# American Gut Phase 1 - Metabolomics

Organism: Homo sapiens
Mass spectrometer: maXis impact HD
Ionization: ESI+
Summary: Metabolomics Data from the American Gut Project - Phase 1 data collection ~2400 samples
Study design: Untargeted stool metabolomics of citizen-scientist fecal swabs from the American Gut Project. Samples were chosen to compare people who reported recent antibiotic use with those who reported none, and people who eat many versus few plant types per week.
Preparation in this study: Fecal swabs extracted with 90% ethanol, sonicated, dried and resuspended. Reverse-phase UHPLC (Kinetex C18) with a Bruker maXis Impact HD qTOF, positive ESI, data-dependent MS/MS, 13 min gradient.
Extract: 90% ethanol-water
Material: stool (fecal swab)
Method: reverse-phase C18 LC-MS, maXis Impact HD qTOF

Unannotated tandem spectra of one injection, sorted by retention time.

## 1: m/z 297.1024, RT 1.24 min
| m/z | rel. int. |
|---|---|
| 297.1007 | 100 |
| 122.0689 | 47 |
| 199.1079 | 15 |
| 166.0839 | 10 |
| 123.0783 | 9 |
| 151.0635 | 8 |
| 233.1476 | 7 |
| 131.0138 | 7 |
| 263.0911 | 6 |
| 188.1250 | 6 |
| 128.0716 | 6 |
| 175.0842 | 6 |
| 205.1437 | 5 |
| 148.0722 | 5 |

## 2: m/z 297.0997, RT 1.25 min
| m/z | rel. int. |
|---|---|
| 297.1039 | 100 |
| 122.0720 | 35 |
| 199.1053 | 22 |
| 193.1015 | 10 |
| 239.0975 | 8 |
| 81.0495 | 6 |
| 140.0820 | 6 |
| 190.0954 | 6 |
| 186.1264 | 6 |
| 84.0790 | 5 |
| 106.0609 | 5 |
| 233.1451 | 5 |
| 269.1181 | 5 |
| 279.1452 | 5 |

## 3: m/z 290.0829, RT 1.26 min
| m/z | rel. int. |
|---|---|
| 272.1289 | 100 |
| 174.0448 | 24 |
| 212.0874 | 24 |
| 146.0814 | 17 |
| 255.1205 | 17 |
| 228.1000 | 17 |
| 254.1192 | 17 |
| 272.1034 | 16 |
| 253.0337 | 15 |
| 213.0831 | 15 |
| 140.0375 | 14 |
| 200.0710 | 14 |
| 155.0835 | 13 |
| 220.0876 | 12 |

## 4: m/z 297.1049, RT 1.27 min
| m/z | rel. int. |
|---|---|
| 122.0691 | 100 |
| 297.1010 | 95 |
| 123.0745 | 22 |
| 199.1081 | 20 |
| 279.1388 | 14 |
| 120.0806 | 13 |
| 106.0628 | 12 |
| 188.1217 | 11 |
| 205.1425 | 10 |
| 193.0921 | 9 |
| 263.1616 | 9 |
| 287.1787 | 8 |
| 238.8349 | 8 |
| 267.0593 | 8 |

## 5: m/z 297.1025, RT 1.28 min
| m/z | rel. int. |
|---|---|
| 297.1007 | 100 |
| 122.0709 | 59 |
| 193.0949 | 13 |
| 148.0802 | 12 |
| 199.1052 | 11 |
| 140.0825 | 7 |
| 174.0764 | 7 |
| 123.0797 | 7 |
| 181.1017 | 6 |
| 239.0940 | 5 |
| 269.1176 | 5 |
| 193.0582 | 5 |
| 219.0384 | 5 |
| 188.1186 | 5 |

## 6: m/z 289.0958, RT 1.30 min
| m/z | rel. int. |
|---|---|
| 272.1292 | 100 |
| 174.0360 | 41 |
| 126.0131 | 30 |
| 289.0994 | 22 |
| 174.0567 | 20 |
| 122.0671 | 13 |
| 146.0464 | 12 |
| 228.1022 | 12 |
| 254.1175 | 11 |
| 284.0615 | 11 |
| 196.0397 | 10 |
| 270.1076 | 10 |
| 201.0837 | 10 |
| 96.0903 | 10 |

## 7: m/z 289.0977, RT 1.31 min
| m/z | rel. int. |
|---|---|
| 272.1292 | 100 |
| 126.0115 | 61 |
| 174.0375 | 48 |
| 270.1787 | 20 |
| 271.0897 | 20 |
| 284.0576 | 16 |
| 254.1109 | 15 |
| 267.0686 | 14 |
| 270.1089 | 14 |
| 199.0938 | 12 |
| 174.0592 | 11 |
| 132.0633 | 11 |
| 194.0691 | 10 |
| 147.1181 | 9 |

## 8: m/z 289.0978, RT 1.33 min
| m/z | rel. int. |
|---|---|
| 272.1300 | 100 |
| 126.0116 | 60 |
| 289.0940 | 45 |
| 254.1212 | 22 |
| 273.1307 | 19 |
| 174.0344 | 13 |
| 191.0958 | 12 |
| 284.0428 | 12 |
| 144.0216 | 12 |
| 280.9324 | 11 |
| 132.0760 | 11 |
| 287.1458 | 10 |
| 185.1313 | 9 |
| 143.0888 | 9 |

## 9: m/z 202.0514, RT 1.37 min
| m/z | rel. int. |
|---|---|
| 125.0230 | 100 |
| 202.0513 | 73 |
| 185.0259 | 33 |
| 126.0237 | 7 |
| 198.1440 | 7 |
| 198.9958 | 6 |
| 86.0966 | 5 |
| 106.9905 | 5 |
| 79.0193 | 5 |
| 115.9790 | 5 |
| 143.0674 | 5 |
| 168.7934 | 4 |
| 125.0579 | 4 |
| 84.0782 | 4 |

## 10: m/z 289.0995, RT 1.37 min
| m/z | rel. int. |
|---|---|
| 272.1274 | 100 |
| 126.0123 | 48 |
| 284.0475 | 27 |
| 254.1167 | 16 |
| 272.0881 | 13 |
| 273.1306 | 12 |
| 228.1022 | 10 |
| 144.0190 | 9 |
| 215.0950 | 9 |
| 152.0735 | 8 |
| 203.1327 | 8 |
| 170.1547 | 7 |
| 242.0566 | 7 |
| 149.0808 | 6 |

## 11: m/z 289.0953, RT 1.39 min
| m/z | rel. int. |
|---|---|
| 272.1290 | 100 |
| 289.0971 | 39 |
| 126.0107 | 36 |
| 254.1195 | 15 |
| 213.0808 | 12 |
| 228.1056 | 11 |
| 263.0124 | 9 |
| 130.9977 | 8 |
| 163.0887 | 8 |
| 247.1772 | 8 |
| 144.0627 | 7 |
| 242.0712 | 7 |
| 156.0234 | 6 |
| 176.0601 | 6 |

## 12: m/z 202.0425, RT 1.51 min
| m/z | rel. int. |
|---|---|
| 125.0223 | 100 |
| 185.0273 | 42 |
| 145.1346 | 6 |
| 190.9867 | 6 |
| 78.9967 | 5 |
| 126.0239 | 4 |
| 155.1179 | 4 |
| 84.9607 | 3 |
| 75.0401 | 3 |
| 129.0727 | 3 |

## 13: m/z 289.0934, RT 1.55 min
| m/z | rel. int. |
|---|---|
| 272.1284 | 100 |
| 126.0123 | 51 |
| 289.0948 | 47 |
| 254.1204 | 28 |
| 273.1308 | 27 |
| 271.0821 | 12 |
| 270.1151 | 11 |
| 242.0587 | 10 |
| 181.0150 | 8 |
| 285.0377 | 7 |
| 116.0681 | 7 |
| 198.1256 | 7 |
| 127.0129 | 6 |
| 182.0846 | 6 |

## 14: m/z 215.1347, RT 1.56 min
| m/z | rel. int. |
|---|---|
| 116.0685 | 100 |
| 117.0707 | 15 |
| 212.0390 | 9 |
| 87.0549 | 9 |
| 197.0373 | 9 |
| 142.0180 | 8 |
| 141.9569 | 7 |
| 86.0978 | 7 |
| 174.0455 | 7 |
| 198.0379 | 6 |
| 113.0048 | 5 |

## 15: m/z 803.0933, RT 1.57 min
| m/z | rel. int. |
|---|---|
| 182.0787 | 100 |
| 183.0777 | 20 |
| 185.0809 | 16 |
| 643.9953 | 12 |
| 407.0470 | 10 |
| 695.6059 | 10 |
| 516.4849 | 9 |
| 279.0095 | 9 |
| 318.3629 | 9 |
| 356.8327 | 9 |
| 442.0791 | 8 |
| 645.0267 | 8 |
| 622.0104 | 8 |
| 160.0354 | 7 |

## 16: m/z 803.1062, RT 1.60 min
| m/z | rel. int. |
|---|---|
| 182.0793 | 100 |
| 183.0812 | 14 |
| 622.0408 | 11 |
| 357.9679 | 8 |
| 644.0047 | 7 |
| 469.0585 | 6 |
| 284.0734 | 5 |
| 315.0561 | 5 |
| 575.8163 | 5 |
| 564.0829 | 5 |
| 236.1095 | 5 |
| 646.9269 | 5 |
| 682.0515 | 5 |
| 500.9857 | 4 |

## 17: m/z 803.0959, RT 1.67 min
| m/z | rel. int. |
|---|---|
| 182.0797 | 100 |
| 183.0801 | 34 |
| 644.0168 | 17 |
| 180.9806 | 9 |
| 604.0380 | 8 |
| 439.8697 | 7 |
| 375.0527 | 7 |
| 540.8562 | 7 |
| 260.9766 | 7 |
| 527.5687 | 6 |
| 602.0308 | 6 |
| 400.0845 | 6 |
| 473.2548 | 6 |
| 185.0863 | 6 |

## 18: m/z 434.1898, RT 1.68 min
| m/z | rel. int. |
|---|---|
| 434.1891 | 100 |
| 127.0852 | 17 |
| 169.0940 | 13 |
| 285.1318 | 10 |
| 413.2978 | 10 |
| 265.0039 | 10 |
| 277.1283 | 10 |
| 268.1850 | 10 |
| 146.1630 | 9 |
| 207.0700 | 9 |
| 153.0585 | 9 |
| 210.0769 | 9 |
| 148.0687 | 8 |
| 290.1753 | 8 |

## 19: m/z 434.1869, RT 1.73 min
| m/z | rel. int. |
|---|---|
| 434.1893 | 100 |
| 169.0960 | 12 |
| 127.0835 | 7 |
| 112.1194 | 7 |
| 392.1819 | 7 |
| 215.0753 | 7 |
| 201.0708 | 6 |
| 240.1827 | 6 |
| 145.1598 | 6 |
| 118.0339 | 5 |
| 144.0109 | 5 |
| 181.1036 | 5 |
| 244.1962 | 5 |
| 227.9459 | 5 |

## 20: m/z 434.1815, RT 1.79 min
| m/z | rel. int. |
|---|---|
| 434.1866 | 100 |
| 169.0991 | 17 |
| 277.1258 | 8 |
| 100.0814 | 8 |
| 252.0899 | 8 |
| 183.1184 | 7 |
| 392.1817 | 7 |
| 159.0601 | 7 |
| 383.9229 | 7 |
| 168.1020 | 6 |
| 215.0780 | 5 |
| 416.1781 | 5 |
| 127.0851 | 5 |
| 389.1666 | 5 |

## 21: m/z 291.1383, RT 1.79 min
| m/z | rel. int. |
|---|---|
| 272.1270 | 100 |
| 254.1167 | 25 |
| 273.1318 | 17 |
| 126.0104 | 17 |
| 228.1018 | 12 |
| 289.1228 | 5 |
| 213.1276 | 4 |
| 265.0034 | 4 |
| 289.0947 | 4 |
| 101.0558 | 4 |
| 212.0924 | 4 |
| 181.0399 | 4 |
| 167.0750 | 4 |
| 175.0850 | 3 |

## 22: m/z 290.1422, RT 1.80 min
| m/z | rel. int. |
|---|---|
| 290.1389 | 100 |
| 272.1287 | 87 |
| 126.0107 | 63 |
| 273.1341 | 24 |
| 254.1187 | 21 |
| 228.0985 | 18 |
| 242.0554 | 14 |
| 271.0872 | 8 |
| 229.1039 | 7 |
| 213.0735 | 6 |
| 225.0904 | 6 |
| 144.0213 | 6 |
| 221.0802 | 5 |
| 196.0748 | 4 |

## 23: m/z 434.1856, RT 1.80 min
| m/z | rel. int. |
|---|---|
| 434.1912 | 100 |
| 124.0845 | 11 |
| 169.0979 | 10 |
| 392.1815 | 10 |
| 277.1265 | 8 |
| 272.1396 | 7 |
| 201.0655 | 7 |
| 170.0960 | 7 |
| 317.0002 | 7 |
| 301.0815 | 7 |
| 308.2000 | 7 |
| 233.0296 | 6 |
| 343.0453 | 6 |
| 147.9844 | 6 |

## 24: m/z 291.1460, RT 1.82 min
| m/z | rel. int. |
|---|---|
| 272.1277 | 100 |
| 273.1310 | 17 |
| 228.1033 | 17 |
| 254.1169 | 14 |
| 291.1462 | 14 |
| 161.0574 | 7 |
| 211.0686 | 7 |
| 274.1338 | 5 |
| 185.0598 | 4 |
| 226.0846 | 4 |
| 126.0056 | 4 |
| 115.0500 | 4 |
| 129.0497 | 4 |
| 229.0514 | 4 |

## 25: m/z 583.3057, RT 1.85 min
| m/z | rel. int. |
|---|---|
| 303.1419 | 100 |
| 304.1471 | 19 |
| 243.0739 | 17 |
| 305.1427 | 10 |
| 579.9028 | 9 |
| 129.0322 | 8 |
| 170.1984 | 8 |
| 538.0703 | 8 |
| 474.1562 | 7 |
| 235.0816 | 7 |
| 244.0748 | 6 |
| 421.1859 | 6 |
| 431.0931 | 6 |
| 248.9136 | 5 |

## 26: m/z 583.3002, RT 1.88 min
| m/z | rel. int. |
|---|---|
| 303.1428 | 100 |
| 243.0710 | 40 |
| 304.1422 | 17 |
| 475.9952 | 8 |
| 283.0596 | 7 |
| 473.1506 | 7 |
| 339.0815 | 7 |
| 537.2717 | 7 |
| 446.8099 | 6 |
| 243.9546 | 6 |
| 558.0369 | 5 |
| 198.0622 | 5 |
| 498.4015 | 5 |
| 504.0672 | 5 |

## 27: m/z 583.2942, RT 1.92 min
| m/z | rel. int. |
|---|---|
| 303.1446 | 100 |
| 243.0778 | 24 |
| 195.1145 | 10 |
| 305.1636 | 9 |
| 422.8499 | 8 |
| 558.0071 | 8 |
| 294.0920 | 8 |
| 167.0478 | 7 |
| 212.9092 | 6 |
| 223.1619 | 6 |
| 303.1051 | 6 |
| 302.8764 | 6 |
| 455.1367 | 6 |
| 179.0883 | 5 |

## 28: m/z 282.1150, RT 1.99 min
| m/z | rel. int. |
|---|---|
| 195.1120 | 100 |
| 123.0784 | 99 |
| 124.0866 | 99 |
| 110.0704 | 60 |
| 150.0906 | 57 |
| 282.1170 | 28 |
| 253.1111 | 23 |
| 220.1067 | 20 |
| 221.1403 | 19 |
| 178.0846 | 18 |
| 196.1161 | 15 |
| 106.0639 | 15 |
| 254.1151 | 8 |
| 151.0932 | 6 |

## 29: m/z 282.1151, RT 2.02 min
| m/z | rel. int. |
|---|---|
| 124.0858 | 100 |
| 123.0785 | 98 |
| 110.0709 | 49 |
| 282.1154 | 27 |
| 253.1108 | 16 |
| 221.1378 | 11 |
| 254.1190 | 9 |
| 195.1115 | 9 |
| 125.0882 | 7 |
| 144.0471 | 6 |
| 111.0729 | 5 |
| 122.0718 | 4 |
| 223.1001 | 4 |
| 150.0909 | 4 |

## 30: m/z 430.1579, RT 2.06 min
| m/z | rel. int. |
|---|---|
| 430.1581 | 100 |
| 122.0707 | 27 |
| 315.0934 | 23 |
| 281.1056 | 21 |
| 152.0827 | 8 |
| 314.0830 | 6 |
| 167.0903 | 6 |
| 253.1129 | 6 |
| 294.1112 | 6 |
| 282.1092 | 5 |
| 311.1723 | 5 |
| 254.1149 | 5 |
| 123.0774 | 4 |
| 219.1241 | 4 |

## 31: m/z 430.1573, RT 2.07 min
| m/z | rel. int. |
|---|---|
| 430.1592 | 100 |
| 122.0710 | 22 |
| 315.0922 | 22 |
| 281.1091 | 21 |
| 253.1116 | 16 |
| 123.0779 | 15 |
| 152.0825 | 11 |
| 314.0869 | 11 |
| 254.1138 | 10 |
| 271.1200 | 6 |
| 311.1718 | 6 |
| 206.0907 | 5 |
| 167.0915 | 5 |
| 413.2039 | 5 |

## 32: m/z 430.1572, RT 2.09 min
| m/z | rel. int. |
|---|---|
| 430.1581 | 100 |
| 122.0715 | 33 |
| 152.0826 | 23 |
| 281.1098 | 16 |
| 413.2000 | 15 |
| 315.0907 | 13 |
| 311.1729 | 13 |
| 123.0764 | 12 |
| 236.1010 | 10 |
| 253.1118 | 10 |
| 254.1138 | 8 |
| 176.0795 | 8 |
| 395.1922 | 7 |
| 167.0933 | 6 |

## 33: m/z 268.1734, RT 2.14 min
| m/z | rel. int. |
|---|---|
| 268.1730 | 100 |
| 190.0858 | 69 |
| 145.0643 | 62 |
| 225.1226 | 37 |
| 178.0864 | 27 |
| 116.1067 | 22 |
| 208.0975 | 18 |
| 133.0635 | 16 |
| 180.1011 | 14 |
| 164.0702 | 13 |
| 162.0905 | 11 |
| 146.0669 | 10 |
| 98.0961 | 10 |
| 191.0879 | 9 |

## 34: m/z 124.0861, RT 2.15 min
| m/z | rel. int. |
|---|---|
| 124.0860 | 100 |
| 82.0525 | 23 |

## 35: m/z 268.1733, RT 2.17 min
| m/z | rel. int. |
|---|---|
| 268.1732 | 100 |
| 190.0857 | 41 |
| 145.0643 | 38 |
| 225.1229 | 23 |
| 116.1060 | 16 |
| 178.0855 | 15 |
| 133.0643 | 11 |
| 208.0964 | 9 |
| 164.0700 | 9 |
| 180.1013 | 8 |
| 98.0957 | 7 |
| 162.0913 | 6 |
| 191.0889 | 5 |
| 146.0676 | 5 |

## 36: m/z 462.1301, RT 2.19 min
| m/z | rel. int. |
|---|---|
| 462.1289 | 100 |
| 124.0862 | 84 |
| 123.0781 | 42 |
| 110.0712 | 39 |
| 282.1120 | 28 |
| 267.1689 | 19 |
| 253.1107 | 11 |
| 249.1330 | 8 |
| 167.0929 | 7 |
| 221.1420 | 7 |
| 125.0900 | 6 |
| 281.1060 | 5 |
| 268.1775 | 4 |
| 314.0838 | 4 |

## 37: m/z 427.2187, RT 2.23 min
| m/z | rel. int. |
|---|---|
| 427.2194 | 100 |
| 310.1388 | 42 |
| 266.1142 | 13 |
| 311.1461 | 8 |
| 246.1233 | 8 |
| 208.1074 | 7 |
| 264.1360 | 6 |
| 292.1290 | 6 |
| 163.0862 | 5 |
| 179.1056 | 5 |
| 282.1425 | 5 |
| 238.1161 | 5 |
| 181.0974 | 4 |
| 282.1107 | 4 |

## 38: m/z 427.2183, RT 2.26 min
| m/z | rel. int. |
|---|---|
| 427.2179 | 100 |
| 310.1393 | 23 |
| 266.1154 | 8 |
| 246.1227 | 7 |
| 311.1415 | 5 |
| 353.1826 | 4 |
| 264.1346 | 3 |
| 208.1056 | 3 |
| 292.1260 | 3 |
| 281.1123 | 2 |
| 248.1040 | 2 |
| 247.1241 | 2 |
| 134.0694 | 2 |
| 162.1018 | 2 |

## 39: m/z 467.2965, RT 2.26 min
| m/z | rel. int. |
|---|---|
| 229.1539 | 100 |
| 116.0693 | 24 |
| 230.1574 | 10 |
| 231.1693 | 7 |
| 86.0969 | 5 |
| 160.1327 | 4 |
| 234.1353 | 3 |
| 271.1251 | 2 |

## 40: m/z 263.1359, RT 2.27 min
| m/z | rel. int. |
|---|---|
| 261.1302 | 100 |
| 263.1353 | 30 |
| 132.1012 | 6 |
| 86.0954 | 5 |
| 84.0427 | 4 |
| 133.1040 | 3 |
| 244.1172 | 3 |
| 245.1214 | 2 |
| 87.0997 | 2 |

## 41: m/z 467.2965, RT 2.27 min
| m/z | rel. int. |
|---|---|
| 229.1545 | 100 |
| 230.1571 | 18 |
| 116.0693 | 12 |
| 86.0950 | 2 |
| 123.0782 | 2 |

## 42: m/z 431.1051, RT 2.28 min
| m/z | rel. int. |
|---|---|
| 431.1048 | 100 |
| 281.1062 | 58 |
| 253.1088 | 24 |
| 124.0858 | 19 |
| 314.0845 | 18 |
| 123.0769 | 16 |
| 110.0712 | 13 |
| 282.1121 | 10 |
| 122.0697 | 9 |
| 428.2151 | 7 |
| 302.1709 | 5 |
| 254.1148 | 4 |
| 429.1931 | 4 |
| 163.1002 | 4 |

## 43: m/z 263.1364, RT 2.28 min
| m/z | rel. int. |
|---|---|
| 261.1315 | 100 |
| 263.1346 | 45 |
| 86.0952 | 9 |
| 132.1012 | 4 |
| 133.1063 | 4 |
| 173.0665 | 3 |
| 202.0868 | 3 |
| 131.0531 | 2 |
| 120.0789 | 2 |
| 122.0717 | 2 |
| 177.1049 | 2 |

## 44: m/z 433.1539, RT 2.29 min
| m/z | rel. int. |
|---|---|
| 433.1519 | 100 |
| 431.1050 | 81 |
| 123.0786 | 30 |
| 124.0867 | 29 |
| 281.1046 | 29 |
| 253.1124 | 21 |
| 282.1116 | 15 |
| 110.0695 | 15 |
| 314.0862 | 15 |
| 221.1395 | 12 |
| 283.1123 | 8 |
| 122.0699 | 7 |
| 254.1102 | 4 |
| 167.0886 | 4 |

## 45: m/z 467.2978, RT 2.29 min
| m/z | rel. int. |
|---|---|
| 229.1552 | 100 |
| 234.1360 | 18 |
| 230.1545 | 10 |
| 116.0689 | 9 |
| 235.1365 | 7 |
| 160.1350 | 6 |
| 281.1111 | 6 |
| 465.2040 | 5 |
| 243.0953 | 4 |
| 156.0763 | 4 |
| 347.9805 | 3 |
| 293.1491 | 3 |
| 319.1151 | 3 |
| 288.9824 | 3 |

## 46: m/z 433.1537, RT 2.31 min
| m/z | rel. int. |
|---|---|
| 433.1539 | 100 |
| 123.0793 | 55 |
| 124.0856 | 47 |
| 431.1027 | 31 |
| 110.0695 | 23 |
| 253.1103 | 22 |
| 281.1055 | 17 |
| 221.1368 | 11 |
| 282.1120 | 10 |
| 122.0703 | 10 |
| 363.1097 | 6 |
| 431.1541 | 6 |
| 254.1172 | 6 |
| 137.0834 | 5 |

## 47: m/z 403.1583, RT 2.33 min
| m/z | rel. int. |
|---|---|
| 243.0724 | 100 |
| 359.1677 | 53 |
| 331.1719 | 46 |
| 403.1557 | 20 |
| 244.0793 | 12 |
| 401.1531 | 9 |
| 121.0703 | 7 |
| 360.1645 | 6 |
| 124.0851 | 5 |
| 332.1847 | 5 |
| 229.1528 | 5 |
| 217.0923 | 4 |
| 282.1183 | 4 |
| 165.0610 | 4 |

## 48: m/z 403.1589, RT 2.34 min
| m/z | rel. int. |
|---|---|
| 243.0736 | 100 |
| 331.1733 | 71 |
| 359.1682 | 68 |
| 244.0758 | 18 |
| 401.1500 | 15 |
| 332.1762 | 13 |
| 360.1714 | 9 |
| 121.0740 | 7 |
| 403.1539 | 7 |
| 123.0748 | 6 |
| 376.1317 | 6 |
| 122.0767 | 4 |
| 116.0699 | 4 |
| 217.0965 | 4 |

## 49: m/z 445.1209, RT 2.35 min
| m/z | rel. int. |
|---|---|
| 445.1219 | 100 |
| 281.1059 | 28 |
| 122.0699 | 15 |
| 253.1122 | 14 |
| 123.0784 | 8 |
| 314.0856 | 7 |
| 443.2526 | 5 |
| 315.0900 | 4 |
| 167.0941 | 3 |
| 209.1313 | 3 |
| 282.1090 | 3 |
| 110.0707 | 3 |
| 251.0937 | 2 |
| 286.0817 | 2 |

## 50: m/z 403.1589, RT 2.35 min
| m/z | rel. int. |
|---|---|
| 243.0739 | 100 |
| 359.1685 | 67 |
| 331.1729 | 34 |
| 403.1596 | 14 |
| 244.0789 | 11 |
| 121.0717 | 10 |
| 332.1738 | 7 |
| 217.0922 | 7 |
| 360.1662 | 7 |
| 385.2144 | 6 |
| 253.1118 | 5 |
| 401.2401 | 5 |
| 357.1585 | 4 |
| 229.1129 | 4 |

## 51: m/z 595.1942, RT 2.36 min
| m/z | rel. int. |
|---|---|
| 595.1943 | 100 |
| 281.1071 | 55 |
| 253.1123 | 45 |
| 124.0865 | 45 |
| 123.0788 | 32 |
| 314.0851 | 32 |
| 110.0713 | 24 |
| 282.1113 | 14 |
| 315.0883 | 10 |
| 577.1893 | 9 |
| 249.1349 | 8 |
| 264.1023 | 8 |
| 139.0973 | 8 |
| 221.1421 | 7 |

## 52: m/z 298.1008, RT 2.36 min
| m/z | rel. int. |
|---|---|
| 124.0858 | 100 |
| 281.1065 | 100 |
| 123.0786 | 87 |
| 110.0709 | 80 |
| 253.1115 | 62 |
| 282.1096 | 19 |
| 221.1398 | 11 |
| 122.0707 | 10 |
| 249.1356 | 10 |
| 144.0483 | 8 |
| 254.1160 | 8 |
| 125.0896 | 7 |
| 223.1010 | 6 |
| 283.1047 | 5 |

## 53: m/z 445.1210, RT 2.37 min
| m/z | rel. int. |
|---|---|
| 445.1202 | 100 |
| 281.1080 | 37 |
| 122.0698 | 15 |
| 253.1121 | 14 |
| 314.0841 | 14 |
| 123.0791 | 12 |
| 282.1098 | 7 |
| 315.0900 | 5 |
| 443.2466 | 5 |
| 223.1013 | 5 |
| 124.0843 | 5 |
| 221.1341 | 4 |
| 286.0825 | 4 |
| 138.0637 | 3 |

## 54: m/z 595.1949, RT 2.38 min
| m/z | rel. int. |
|---|---|
| 595.1935 | 100 |
| 281.1069 | 58 |
| 124.0863 | 50 |
| 314.0855 | 43 |
| 253.1116 | 38 |
| 123.0782 | 35 |
| 282.1120 | 22 |
| 110.0699 | 15 |
| 254.1158 | 10 |
| 315.0896 | 9 |
| 221.1377 | 7 |
| 249.1339 | 6 |
| 223.1007 | 5 |
| 577.1866 | 4 |

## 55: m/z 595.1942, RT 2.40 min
| m/z | rel. int. |
|---|---|
| 595.1931 | 100 |
| 281.1073 | 48 |
| 124.0863 | 36 |
| 314.0862 | 33 |
| 253.1114 | 29 |
| 123.0782 | 24 |
| 110.0709 | 18 |
| 282.1082 | 17 |
| 315.0950 | 6 |
| 263.0945 | 6 |
| 221.1379 | 6 |
| 264.1006 | 5 |
| 249.1350 | 5 |
| 254.1160 | 5 |

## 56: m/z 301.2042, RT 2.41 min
| m/z | rel. int. |
|---|---|
| 283.1747 | 100 |
| 89.0588 | 30 |
| 133.0851 | 29 |
| 284.1790 | 15 |
| 177.1118 | 14 |
| 124.0856 | 6 |
| 123.0773 | 6 |
| 187.1079 | 5 |
| 110.0706 | 5 |
| 281.1059 | 4 |
| 283.1059 | 3 |
| 195.1221 | 3 |
| 253.1113 | 3 |
| 221.1382 | 3 |

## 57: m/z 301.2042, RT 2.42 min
| m/z | rel. int. |
|---|---|
| 283.1750 | 100 |
| 89.0589 | 24 |
| 133.0853 | 24 |
| 177.1122 | 13 |
| 284.1782 | 12 |
| 124.0855 | 6 |
| 187.1072 | 5 |
| 123.0787 | 4 |
| 110.0703 | 4 |
| 281.1064 | 4 |
| 195.1218 | 3 |
| 239.1485 | 3 |
| 253.1093 | 2 |
| 283.1054 | 2 |

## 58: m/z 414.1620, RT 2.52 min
| m/z | rel. int. |
|---|---|
| 414.1617 | 100 |
| 122.0702 | 60 |
| 255.1270 | 11 |
| 123.0765 | 9 |
| 281.1053 | 8 |
| 143.0822 | 6 |
| 254.1131 | 6 |
| 177.1129 | 4 |
| 298.1158 | 4 |
| 412.1735 | 4 |
| 157.0823 | 4 |
| 160.0866 | 3 |
| 167.0928 | 3 |
| 412.2248 | 3 |

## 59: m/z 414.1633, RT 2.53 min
| m/z | rel. int. |
|---|---|
| 414.1632 | 100 |
| 122.0711 | 31 |
| 123.0774 | 9 |
| 149.0873 | 5 |
| 394.1532 | 5 |
| 281.1059 | 4 |
| 255.1201 | 4 |
| 116.0739 | 4 |
| 110.0692 | 4 |
| 134.0671 | 4 |
| 412.1917 | 4 |
| 348.1078 | 4 |
| 124.0854 | 3 |
| 132.0476 | 3 |

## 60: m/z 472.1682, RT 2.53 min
| m/z | rel. int. |
|---|---|
| 472.1665 | 100 |
| 122.0710 | 45 |
| 393.2076 | 18 |
| 313.1265 | 13 |
| 263.1453 | 12 |
| 123.0792 | 12 |
| 253.1115 | 11 |
| 470.1377 | 9 |
| 315.0949 | 9 |
| 279.1720 | 8 |
| 137.0798 | 7 |
| 215.0831 | 5 |
| 81.0455 | 5 |
| 338.1658 | 5 |
